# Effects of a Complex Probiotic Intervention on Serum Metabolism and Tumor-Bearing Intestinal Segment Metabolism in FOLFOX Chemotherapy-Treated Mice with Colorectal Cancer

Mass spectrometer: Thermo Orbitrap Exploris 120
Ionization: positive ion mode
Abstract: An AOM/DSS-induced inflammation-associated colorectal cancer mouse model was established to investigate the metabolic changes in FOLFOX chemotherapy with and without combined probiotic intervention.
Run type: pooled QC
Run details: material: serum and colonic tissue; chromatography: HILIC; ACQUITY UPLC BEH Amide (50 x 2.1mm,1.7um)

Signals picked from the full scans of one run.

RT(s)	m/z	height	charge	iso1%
16	281.052	5.7e6	-	-
16	1147.327	5.1e6	-	-
16	73.046	4.8e6	-	-
16	872.770	4.7e6	-	-
16	299.078	4.5e6	-	-
16	559.132	4.5e6	-	-
16	1146.326	4.4e6	-	-
16	922.784	3.7e6	-	-
16	946.784	3.6e6	1	62
16	878.282	3.3e6	-	-
17	228.196	8.6e6	-	-
17	282.279	6.3e6	-	-
17	898.785	5.3e6	1	68
17	415.212	4.0e8	1	27
17	460.269	9.8e7	-	-
19	735.573	1.7e7	-	-
19	758.499	1.0e7	1	50
19	815.633	5.9e6	-	-
19	748.528	4.8e6	1	41
19	776.558	4.1e6	1	27
19	860.615	3.6e6	-	-
20	813.684	1.7e7	1	51
20	807.636	1.1e7	-	-
20	731.606	8.9e6	1	42
20	811.668	8.8e6	1	51
20	805.622	5.9e6	-	-
20	729.591	3.6e6	1	37
21	703.575	5.1e7	1	43
21	701.559	4.1e6	1	42
23	184.060	3.6e6	-	-
23	169.076	5.4e7	1	12
23	171.092	2.1e7	1	12
23	203.082	8.7e6	1	12
23	223.154	5.8e6	1	12
23	130.065	5.5e6	1	9
23	191.081	5.0e6	1	12
24	319.227	3.9e7	1	23
24	175.087	2.1e7	1	11
24	301.216	1.8e7	1	21
24	343.226	9.3e6	-	-
